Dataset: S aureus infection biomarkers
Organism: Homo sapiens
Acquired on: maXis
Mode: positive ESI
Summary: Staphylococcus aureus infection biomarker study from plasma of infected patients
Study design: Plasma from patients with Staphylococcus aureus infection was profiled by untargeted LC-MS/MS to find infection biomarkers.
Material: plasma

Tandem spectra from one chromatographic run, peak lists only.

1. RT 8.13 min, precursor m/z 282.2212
{133.969, 3},{134.095, 100},{135.101, 11},{201.065, 3},{210.128, 17},{211.131, 12},{212.138, 3},{236.881, 5},{282.219, 73}

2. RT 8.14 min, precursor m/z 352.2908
{86.097, 7},{124.999, 18},{184.073, 100},{185.076, 9},{236.237, 3},{264.268, 50},{265.272, 9}

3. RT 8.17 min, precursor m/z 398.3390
{93.071, 4},{125.000, 8},{133.976, 4},{142.011, 5},{157.016, 4},{183.045, 4},{184.073, 100},{185.076, 6},{222.040, 4},{250.251, 5},{256.005, 9},{257.999, 5},{262.253, 18},{263.252, 6},{264.265, 12},{321.207, 7},{331.211, 4},{339.219, 16}

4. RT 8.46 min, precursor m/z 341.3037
{86.099, 16},{105.032, 5},{109.101, 9},{125.000, 13},{165.093, 5},{184.071, 100},{185.074, 7},{262.249, 14},{263.249, 6},{264.267, 26},{341.302, 11}

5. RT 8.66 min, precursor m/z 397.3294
{125.000, 8},{154.998, 5},{184.072, 100},{185.081, 6},{234.993, 4},{250.242, 7},{262.255, 17},{264.264, 12},{265.276, 4},{339.223, 7},{357.233, 6}

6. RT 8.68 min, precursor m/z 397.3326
{111.078, 6},{124.999, 18},{184.072, 100},{185.075, 5},{186.077, 6},{223.127, 5},{236.236, 8},{250.249, 7},{262.252, 21},{264.267, 20},{265.267, 6}

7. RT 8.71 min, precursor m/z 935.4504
{121.031, 4},{133.086, 2},{145.070, 2},{147.047, 13},{148.049, 3},{149.053, 3},{163.148, 2},{184.074, 7},{189.094, 2},{191.071, 4},{192.078, 4},{283.016, 2},{300.056, 2},{305.976, 8},{306.968, 2},{414.265, 2},{935.451, 100}

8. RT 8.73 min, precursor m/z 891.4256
{115.078, 3},{147.047, 10},{148.046, 3},{177.110, 3},{184.072, 12},{189.092, 4},{191.074, 4},{192.074, 2},{240.096, 2},{283.983, 2},{284.997, 2},{299.055, 2},{559.217, 2},{613.572, 2},{891.424, 100}

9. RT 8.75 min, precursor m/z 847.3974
{147.047, 3},{184.073, 100},{185.075, 4},{847.397, 37}

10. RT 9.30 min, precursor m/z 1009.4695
{115.076, 7},{133.083, 7},{145.067, 8},{146.980, 4},{147.044, 13},{148.046, 8},{165.060, 9},{177.117, 5},{184.077, 5},{191.072, 11},{195.048, 4},{206.054, 5},{235.100, 4},{390.908, 6},{405.904, 5},{406.901, 5},{701.390, 4},{1009.470, 100}

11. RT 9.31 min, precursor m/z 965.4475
{133.085, 3},{145.067, 5},{147.048, 12},{148.053, 2},{169.042, 2},{177.115, 2},{184.074, 4},{191.074, 7},{195.047, 3},{235.101, 3},{301.060, 2},{359.059, 2},{541.311, 3},{542.323, 2},{701.392, 2},{965.446, 100}

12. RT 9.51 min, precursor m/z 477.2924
{91.053, 6},{147.116, 12},{253.043, 100},{254.050, 22},{271.051, 9},{309.102, 37},{309.166, 5},{310.110, 9},{365.137, 8},{365.169, 21},{366.165, 8}

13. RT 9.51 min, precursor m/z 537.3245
{253.041, 83},{254.043, 14},{271.050, 11},{281.296, 6},{282.278, 100},{283.284, 16},{299.302, 10},{309.104, 69},{310.103, 20},{311.294, 15},{363.182, 6},{365.164, 83},{366.168, 22},{383.179, 10},{421.232, 14},{499.206, 6},{499.273, 28},{535.324, 6}

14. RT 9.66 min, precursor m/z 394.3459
{104.106, 4},{106.998, 4},{124.999, 7},{134.093, 13},{149.018, 6},{150.027, 6},{184.034, 5},{184.072, 100},{185.074, 12},{236.238, 10},{237.242, 4},{262.256, 19},{263.260, 6},{264.266, 18},{265.269, 5},{323.266, 4},{394.344, 81}

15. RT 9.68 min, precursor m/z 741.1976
{149.045, 17},{167.055, 45},{184.072, 44},{225.043, 19},{239.094, 32},{281.049, 10},{285.009, 8},{299.062, 100},{300.061, 25},{301.059, 11},{344.973, 20},{355.071, 17},{359.026, 45},{360.025, 9},{415.036, 17},{416.039, 8},{429.089, 8},{599.505, 10}

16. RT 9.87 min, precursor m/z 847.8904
{89.060, 5},{133.088, 12},{147.048, 32},{148.049, 5},{167.057, 7},{184.073, 100},{185.074, 9},{189.090, 9},{191.051, 4},{193.071, 6},{195.049, 8},{221.133, 4},{225.032, 5},{277.147, 6},{299.060, 7},{437.237, 5},{525.281, 4},{847.894, 44}

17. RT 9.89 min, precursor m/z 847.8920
{133.082, 11},{147.049, 23},{161.138, 5},{166.091, 6},{167.053, 6},{184.039, 6},{184.073, 100},{189.093, 17},{191.078, 15},{221.138, 8},{235.099, 5},{613.338, 5},{847.884, 33}

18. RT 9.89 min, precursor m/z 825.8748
{89.058, 4},{147.046, 11},{184.074, 100},{185.078, 11},{189.093, 3},{191.074, 4},{825.877, 13}

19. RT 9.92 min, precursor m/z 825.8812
{133.088, 4},{147.045, 13},{166.091, 3},{184.072, 100},{185.075, 11},{189.098, 4},{207.032, 3},{825.891, 12}

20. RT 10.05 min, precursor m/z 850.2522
{184.071, 45},{223.063, 28},{281.049, 11},{285.007, 28},{297.082, 15},{299.060, 70},{300.064, 18},{344.972, 8},{355.069, 100},{356.070, 37},{357.061, 12},{359.027, 41},{360.025, 10},{371.100, 29},{372.103, 13},{373.093, 18},{429.089, 19},{430.090, 9}

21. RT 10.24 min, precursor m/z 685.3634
{165.089, 100},{166.099, 9},{256.998, 37},{258.003, 5},{258.996, 21},{260.995, 3}

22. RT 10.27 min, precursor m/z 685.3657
{137.090, 3},{165.090, 100},{166.096, 16},{205.124, 6},{256.999, 23},{258.998, 13}

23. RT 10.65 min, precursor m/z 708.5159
{184.061, 6},{439.192, 11},{440.207, 5},{495.269, 84},{496.279, 30},{551.327, 100},{552.332, 36},{553.333, 6},{607.387, 85},{608.397, 36},{609.401, 6},{610.398, 8},{625.046, 4},{640.520, 4},{663.390, 8},{663.456, 41},{664.451, 26},{665.462, 10}

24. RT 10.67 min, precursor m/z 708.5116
{184.071, 4},{439.206, 18},{440.206, 5},{495.265, 78},{496.269, 31},{497.268, 5},{551.326, 100},{552.332, 33},{553.329, 6},{607.392, 76},{608.391, 33},{609.394, 7},{663.452, 41},{664.460, 16},{665.460, 6}

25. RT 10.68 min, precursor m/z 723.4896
{439.201, 9},{495.264, 39},{496.267, 10},{551.326, 42},{552.333, 13},{607.388, 30},{608.389, 13},{663.448, 14},{664.459, 9},{685.348, 6},{685.435, 100},{686.440, 23}

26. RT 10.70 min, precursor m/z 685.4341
{685.435, 100},{685.618, 1}

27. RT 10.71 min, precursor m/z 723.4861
{184.075, 3},{439.208, 5},{495.265, 42},{496.268, 16},{551.325, 38},{552.331, 12},{553.340, 4},{607.388, 26},{608.393, 6},{663.397, 3},{663.454, 6},{664.464, 5},{685.434, 100},{686.444, 22}

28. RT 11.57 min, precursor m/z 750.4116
{694.347, 3},{709.379, 100},{710.284, 3},{710.384, 54},{711.384, 43},{712.374, 13},{750.420, 3}

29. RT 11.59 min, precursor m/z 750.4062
{184.080, 6},{709.377, 100},{710.383, 59},{711.384, 52},{712.383, 15}

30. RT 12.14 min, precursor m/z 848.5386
{146.981, 24},{184.072, 100},{185.073, 4},{575.508, 6},{576.503, 4},{597.484, 25},{598.489, 11},{599.491, 3},{721.477, 22},{722.485, 10},{723.475, 4},{780.439, 4},{780.550, 30},{781.555, 15},{782.557, 5},{846.622, 3}

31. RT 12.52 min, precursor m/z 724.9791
{500.458, 3},{581.965, 3},{582.024, 9},{599.949, 4},{602.029, 8},{622.019, 6},{637.951, 5},{681.961, 15},{683.951, 12},{685.952, 11},{701.960, 100},{702.965, 13},{703.960, 42},{704.964, 4},{711.959, 9},{712.968, 5},{713.962, 8},{724.969, 7}
